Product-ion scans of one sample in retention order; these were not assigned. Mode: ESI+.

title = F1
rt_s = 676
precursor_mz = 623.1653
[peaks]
97.0660 -> 150
115.0801 -> 140
158.9695 -> 233
195.1447 -> 208
200.9332 -> 144
200.9539 -> 154
204.9732 -> 144
216.9218 -> 489
218.9203 -> 283
226.9515 -> 999
286.9311 -> 137
421.2147 -> 164
457.9822 -> 133
539.9978 -> 374
558.0162 -> 166
621.3158 -> 148
621.5242 -> 220

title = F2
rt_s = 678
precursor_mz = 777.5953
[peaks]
158.9644 -> 48
200.9564 -> 46
202.0655 -> 65
226.9494 -> 76
261.1429 -> 67
329.2014 -> 40
331.1354 -> 42
331.2258 -> 999
332.2280 -> 257
333.2385 -> 95
349.2254 -> 62
353.2228 -> 48
367.2438 -> 142
383.2336 -> 37
437.1944 -> 48
438.3407 -> 39
452.3551 -> 54
468.3562 -> 79
469.2591 -> 36
469.3107 -> 45
469.3639 -> 266
470.3656 -> 63
709.5694 -> 43
773.5910 -> 52
774.5569 -> 58
774.5981 -> 53
775.5790 -> 243
775.6342 -> 275

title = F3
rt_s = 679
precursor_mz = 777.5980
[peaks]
179.1113 -> 36
202.0580 -> 44
209.1151 -> 35
226.9509 -> 66
232.1070 -> 34
331.1631 -> 67
331.2234 -> 999
332.2234 -> 176
333.1904 -> 34
333.2377 -> 51
347.2126 -> 40
349.2382 -> 34
351.2071 -> 32
362.9367 -> 31
367.2508 -> 50
368.2401 -> 32
380.2029 -> 39
453.3265 -> 38
468.3619 -> 38
469.3571 -> 129
470.3436 -> 43
706.5983 -> 46
706.6378 -> 46
709.5738 -> 79
710.6195 -> 33
774.6647 -> 38
775.6191 -> 150
777.6030 -> 479

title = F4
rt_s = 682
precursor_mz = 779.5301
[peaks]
172.1097 -> 42
226.9401 -> 97
277.1475 -> 42
331.1417 -> 79
331.2205 -> 953
332.1471 -> 43
332.2270 -> 306
349.2242 -> 70
364.2475 -> 55
367.2430 -> 71
430.9394 -> 46
469.3179 -> 66
469.3647 -> 81
525.3287 -> 44
708.6093 -> 50
709.4783 -> 63
709.5744 -> 114
710.5679 -> 71
710.6099 -> 57
711.4852 -> 43
713.4655 -> 63
775.6235 -> 86
776.5465 -> 93
776.6104 -> 91
776.7783 -> 53
777.4214 -> 55
777.4956 -> 158
777.5995 -> 999

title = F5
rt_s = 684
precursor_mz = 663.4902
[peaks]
158.9684 -> 84
175.0312 -> 29
191.1030 -> 999
192.1034 -> 180
209.0999 -> 38
223.1210 -> 30
226.9512 -> 152
232.1388 -> 22
267.1137 -> 73
294.9355 -> 30
311.2962 -> 69
325.2038 -> 28
660.5461 -> 32
660.5811 -> 33
661.5618 -> 38
663.4922 -> 581

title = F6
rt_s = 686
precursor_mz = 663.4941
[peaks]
95.0846 -> 24
99.0565 -> 29
158.9619 -> 95
191.1028 -> 999
192.1029 -> 179
200.9595 -> 30
209.1084 -> 27
223.1243 -> 31
226.9377 -> 64
252.9800 -> 27
253.1283 -> 26
256.9366 -> 24
311.2950 -> 80
325.2078 -> 33
394.8686 -> 26
649.5926 -> 27
663.4883 -> 332

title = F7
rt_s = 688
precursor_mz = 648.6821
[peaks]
158.9641 -> 82
204.1082 -> 78
226.9523 -> 329
232.0784 -> 71
232.1313 -> 999
233.1346 -> 240
234.1466 -> 263
235.1477 -> 101
243.9400 -> 86
244.0934 -> 62
264.2686 -> 68
289.0756 -> 62
306.8880 -> 52
308.9664 -> 63
312.0120 -> 62
315.2982 -> 57
355.3784 -> 54
397.3808 -> 84
631.4537 -> 72
645.5333 -> 51
646.5063 -> 64
646.5601 -> 100

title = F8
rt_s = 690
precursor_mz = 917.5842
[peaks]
158.9638 -> 65
226.9511 -> 48
409.1986 -> 48
551.1581 -> 44
551.2630 -> 999
552.2698 -> 465
553.2120 -> 22
553.2746 -> 114
554.2801 -> 21
579.2633 -> 42
606.2633 -> 30
607.2324 -> 26
608.2857 -> 24
638.2472 -> 38
639.2847 -> 404
640.1720 -> 38
640.2856 -> 206
641.2780 -> 39
830.5767 -> 57
831.5701 -> 34
832.5676 -> 22
885.5682 -> 31
917.5863 -> 299

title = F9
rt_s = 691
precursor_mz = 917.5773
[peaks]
226.9534 -> 61
409.2017 -> 35
551.2617 -> 999
552.2670 -> 558
553.2722 -> 166
554.2705 -> 40
579.2599 -> 43
606.2426 -> 43
607.2561 -> 61
608.2495 -> 26
638.2715 -> 39
639.2789 -> 365
640.2817 -> 182
641.2844 -> 35
830.5702 -> 77
831.5876 -> 57
886.5535 -> 21
917.5781 -> 324

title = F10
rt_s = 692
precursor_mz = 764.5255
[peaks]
157.1230 -> 40
215.1388 -> 57
226.9520 -> 143
270.9810 -> 56
273.1808 -> 44
329.2028 -> 40
331.2187 -> 137
351.7399 -> 50
368.2408 -> 75
380.2351 -> 49
380.7620 -> 54
381.2470 -> 45
389.2367 -> 45
409.2553 -> 51
438.7888 -> 49
451.2950 -> 40
469.3645 -> 50
496.3290 -> 66
525.3535 -> 49
736.6013 -> 58
761.4981 -> 56
761.5771 -> 255
761.6073 -> 309
762.2548 -> 66
762.6031 -> 301
762.6776 -> 67
762.7530 -> 62
764.5281 -> 999

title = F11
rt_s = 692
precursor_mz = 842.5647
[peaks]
158.9664 -> 85
226.9508 -> 999
227.9534 -> 69
228.9442 -> 71
294.9431 -> 162
298.0229 -> 121
336.9164 -> 69
362.9295 -> 560
363.9276 -> 66
419.2454 -> 73
430.8429 -> 70
430.9077 -> 440
431.9205 -> 71
498.8886 -> 102
501.9806 -> 68
529.3612 -> 83
535.4007 -> 79
566.8879 -> 91
688.6273 -> 75
706.6279 -> 865
707.5303 -> 66
707.6261 -> 474
708.6192 -> 130
773.6300 -> 67
775.6069 -> 85
776.5837 -> 69
839.6478 -> 111
842.5740 -> 67

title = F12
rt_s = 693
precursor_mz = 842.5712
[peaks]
158.9633 -> 170
226.9493 -> 953
294.9372 -> 208
298.0237 -> 130
362.9218 -> 332
364.9256 -> 66
430.9095 -> 379
431.9156 -> 206
435.0872 -> 71
498.8945 -> 232
535.3923 -> 76
566.8621 -> 127
644.4966 -> 66
702.8528 -> 65
704.4748 -> 68
706.5206 -> 106
706.6268 -> 999
707.5181 -> 69
707.6378 -> 403
708.6345 -> 125
773.6055 -> 70
775.6221 -> 87
776.6230 -> 123
779.6061 -> 68
838.6247 -> 106
839.6428 -> 122
840.6719 -> 79
842.5808 -> 136

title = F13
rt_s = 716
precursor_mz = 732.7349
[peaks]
151.0868 -> 64
158.9628 -> 298
226.8909 -> 72
226.9512 -> 999
227.9487 -> 58
249.2034 -> 56
256.9571 -> 55
270.9791 -> 50
326.0157 -> 63
333.2133 -> 70
335.2190 -> 115
362.9258 -> 216
367.2104 -> 58
397.0254 -> 55
430.9177 -> 149
452.3524 -> 86
729.4431 -> 68
729.4959 -> 118
729.5802 -> 482
730.5077 -> 124
730.5694 -> 317

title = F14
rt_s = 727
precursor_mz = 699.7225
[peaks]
158.9645 -> 145
224.1664 -> 21
226.8974 -> 36
226.9514 -> 999
227.9523 -> 21
243.9391 -> 42
294.9416 -> 136
300.1322 -> 21
309.1812 -> 22
335.2198 -> 31
362.9319 -> 190
422.8753 -> 21
430.9093 -> 67
431.7450 -> 23
662.6589 -> 20
680.6621 -> 35

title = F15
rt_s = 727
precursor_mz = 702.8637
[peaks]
158.9613 -> 325
159.9684 -> 26
226.9516 -> 999
227.9506 -> 27
228.9546 -> 32
294.9416 -> 71
335.2172 -> 139
352.8964 -> 21
362.9236 -> 99
430.9144 -> 34
662.5021 -> 20

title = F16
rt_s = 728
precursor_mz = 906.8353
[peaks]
158.9636 -> 140
164.9118 -> 24
200.9565 -> 34
216.9238 -> 45
218.9143 -> 24
226.9517 -> 999
227.9419 -> 25
294.9144 -> 53
294.9402 -> 105
335.1917 -> 31
336.8985 -> 22
336.9254 -> 31
362.8209 -> 23
362.9287 -> 270
363.9100 -> 24
404.8900 -> 44
405.0202 -> 21
430.9119 -> 215
431.9100 -> 23
437.1725 -> 25
437.8563 -> 22
437.9087 -> 27
498.9120 -> 35
506.8865 -> 22
566.8738 -> 36
566.9114 -> 46
629.4738 -> 27
738.7932 -> 23

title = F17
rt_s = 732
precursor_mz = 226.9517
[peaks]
112.0809 -> 62
162.9935 -> 999
163.9703 -> 49
163.9981 -> 55
164.9905 -> 409
172.9837 -> 132

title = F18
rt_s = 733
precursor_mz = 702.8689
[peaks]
158.9650 -> 105
226.9520 -> 999
227.9552 -> 38
294.9381 -> 80
362.9271 -> 263
363.9337 -> 21
430.9128 -> 138
498.9023 -> 26

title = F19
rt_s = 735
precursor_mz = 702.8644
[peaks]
158.9625 -> 181
226.9506 -> 999
227.9532 -> 46
294.9398 -> 35
362.9266 -> 109
430.9094 -> 63

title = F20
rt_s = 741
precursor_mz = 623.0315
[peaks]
204.9455 -> 56
267.9382 -> 72
287.9501 -> 87
289.9373 -> 103
291.9344 -> 66
292.9207 -> 58
310.9875 -> 78
329.9445 -> 69
331.9628 -> 144
333.9433 -> 98
351.9584 -> 157
352.9421 -> 111
353.9465 -> 72
393.9678 -> 356
395.9640 -> 56
411.9805 -> 54
413.9750 -> 163
415.9703 -> 222
455.9913 -> 235
456.9966 -> 58
457.9820 -> 88
475.9573 -> 85
475.9943 -> 260
477.9937 -> 353
540.0045 -> 937
541.0123 -> 117
558.0211 -> 466
623.0323 -> 999

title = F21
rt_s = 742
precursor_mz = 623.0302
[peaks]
230.9296 -> 40
269.9264 -> 59
274.9319 -> 43
287.9421 -> 42
289.9434 -> 48
291.9384 -> 62
292.9139 -> 45
329.9580 -> 88
331.9549 -> 174
333.9518 -> 79
349.9604 -> 40
351.9588 -> 57
352.9420 -> 52
353.9403 -> 43
393.9738 -> 269
413.9751 -> 148
415.9723 -> 183
455.9871 -> 237
457.9892 -> 66
475.9955 -> 249
477.9913 -> 381
478.9624 -> 53
539.8810 -> 48
540.0059 -> 999
541.0164 -> 109
557.9417 -> 60
558.0168 -> 346
623.0309 -> 741

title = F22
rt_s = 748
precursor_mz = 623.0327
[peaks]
204.9720 -> 38
269.9420 -> 38
287.9457 -> 53
289.9426 -> 94
290.9300 -> 43
311.9539 -> 53
329.9575 -> 36
331.9474 -> 114
333.9510 -> 37
351.9604 -> 65
352.9413 -> 40
373.9621 -> 48
393.9699 -> 205
395.9625 -> 43
413.9742 -> 112
414.9735 -> 35
415.9717 -> 119
416.9613 -> 35
455.9875 -> 203
457.9814 -> 70
475.9921 -> 214
477.9858 -> 367
478.9636 -> 40
540.0039 -> 988
541.0136 -> 140
558.0149 -> 345
559.0171 -> 52
623.0344 -> 999

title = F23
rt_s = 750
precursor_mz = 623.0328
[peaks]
245.9359 -> 37
248.9785 -> 41
267.9420 -> 52
287.9493 -> 60
289.9419 -> 100
290.9303 -> 40
329.9599 -> 47
331.9517 -> 130
351.9600 -> 71
353.9572 -> 56
373.9639 -> 51
391.9720 -> 47
393.9698 -> 242
395.9686 -> 38
413.9728 -> 151
415.9760 -> 145
455.9873 -> 233
457.9887 -> 69
475.9929 -> 220
477.9078 -> 43
477.9876 -> 468
478.9854 -> 61
540.0055 -> 999
541.0109 -> 124
557.9280 -> 37
558.0152 -> 351
559.0179 -> 41
623.0330 -> 940

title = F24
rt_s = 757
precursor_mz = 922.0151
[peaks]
301.1446 -> 145
302.1302 -> 55
455.1657 -> 53
643.9985 -> 94
922.0173 -> 999

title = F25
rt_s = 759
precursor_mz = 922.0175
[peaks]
301.1486 -> 113
584.7189 -> 55
626.7859 -> 58
782.7776 -> 56
789.9896 -> 70
922.0167 -> 999

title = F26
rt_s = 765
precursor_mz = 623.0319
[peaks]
245.9340 -> 40
269.9390 -> 46
287.9466 -> 52
289.9409 -> 60
290.9243 -> 47
291.9363 -> 44
311.9470 -> 45
329.9610 -> 42
331.9546 -> 149
349.9625 -> 42
351.9602 -> 93
353.9592 -> 47
393.9713 -> 266
395.9624 -> 49
411.9839 -> 39
413.9753 -> 160
415.9747 -> 140
416.9582 -> 41
455.9847 -> 177
457.9811 -> 66
475.9933 -> 213
477.9887 -> 374
478.9835 -> 56
540.0062 -> 999
541.0058 -> 107
558.0195 -> 371
559.0162 -> 49
623.0332 -> 841

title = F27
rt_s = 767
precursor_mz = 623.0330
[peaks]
125.9891 -> 40
267.9399 -> 37
269.9378 -> 40
287.9476 -> 60
289.9431 -> 85
290.9273 -> 41
291.9372 -> 58
329.9557 -> 44
331.9543 -> 155
333.9512 -> 43
351.9599 -> 95
352.9461 -> 55
353.9495 -> 54
373.9618 -> 49
393.9688 -> 195
395.9703 -> 47
413.9744 -> 153
415.9737 -> 169
455.9853 -> 233
457.9850 -> 72
475.9934 -> 258
477.9885 -> 385
478.9790 -> 65
540.0051 -> 999
541.0113 -> 100
558.0176 -> 348
559.0203 -> 49
623.0296 -> 897

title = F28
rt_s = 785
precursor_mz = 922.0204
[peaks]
921.7891 -> 76
922.0063 -> 999

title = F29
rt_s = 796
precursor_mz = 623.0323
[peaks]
245.9378 -> 42
269.9375 -> 55
287.9470 -> 45
289.9462 -> 90
291.9352 -> 40
309.9505 -> 44
311.9510 -> 46
329.9565 -> 44
331.9506 -> 115
333.9474 -> 51
351.9612 -> 122
352.9446 -> 51
353.9518 -> 45
373.9569 -> 47
393.9689 -> 298
413.9768 -> 172
415.9718 -> 152
455.9877 -> 219
457.9879 -> 80
475.9924 -> 249
476.9964 -> 41
477.9910 -> 443
478.9879 -> 55
540.0057 -> 999
541.0104 -> 151
558.0189 -> 393
559.0210 -> 41
623.0315 -> 999

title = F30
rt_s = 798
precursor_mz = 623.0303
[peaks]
125.9899 -> 39
204.9740 -> 39
245.9402 -> 40
274.9314 -> 40
287.9479 -> 49
289.9424 -> 86
290.9273 -> 56
291.9389 -> 44
331.9521 -> 115
333.9473 -> 44
351.9568 -> 93
353.9535 -> 63
373.9664 -> 38
391.9748 -> 36
393.9698 -> 234
395.9672 -> 43
413.9772 -> 150
415.9710 -> 142
455.9844 -> 207
457.9788 -> 56
475.9949 -> 236
477.9894 -> 356
478.9851 -> 54
540.0055 -> 999
541.0085 -> 134
558.0153 -> 300
559.0226 -> 45
623.0320 -> 881

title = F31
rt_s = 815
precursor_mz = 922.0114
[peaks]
678.0032 -> 36
789.9562 -> 32
922.0131 -> 999

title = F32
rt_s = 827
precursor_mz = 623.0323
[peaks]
125.9925 -> 52
269.9410 -> 40
287.9489 -> 60
289.9409 -> 77
290.9236 -> 42
291.9390 -> 54
329.9545 -> 43
331.9534 -> 130
333.9492 -> 40
351.9571 -> 103
352.9386 -> 39
353.9562 -> 57
373.9680 -> 61
391.9731 -> 41
393.9705 -> 265
395.9617 -> 51
413.9766 -> 156
415.9710 -> 147
455.9872 -> 236
457.9826 -> 63
475.9931 -> 266
477.9877 -> 415
478.9857 -> 38
540.0048 -> 999
541.0096 -> 153
558.0173 -> 344
559.0255 -> 42
623.0315 -> 978

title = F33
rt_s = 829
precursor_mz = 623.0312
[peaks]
125.9894 -> 35
245.9378 -> 36
269.9316 -> 36
287.9472 -> 47
289.9441 -> 86
291.9400 -> 46
311.9461 -> 34
329.9574 -> 35
331.9524 -> 134
333.9447 -> 45
351.9595 -> 87
353.9564 -> 49
371.9650 -> 42
373.9550 -> 36
393.9670 -> 208
395.9670 -> 36
413.9758 -> 150
415.9707 -> 115
455.9883 -> 196
457.9816 -> 70
475.9946 -> 223
477.9879 -> 410
478.9927 -> 44
540.0063 -> 999
541.0099 -> 120
558.0161 -> 331
559.0221 -> 42
623.0331 -> 876

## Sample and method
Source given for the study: animalia
Acquired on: maXis
Preparation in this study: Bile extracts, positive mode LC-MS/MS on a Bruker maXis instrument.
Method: positive mode LC-MS/MS, maXis
Material: bile
Title: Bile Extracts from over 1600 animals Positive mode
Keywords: Bile Acids, Animals, Bile Salts
MassIVE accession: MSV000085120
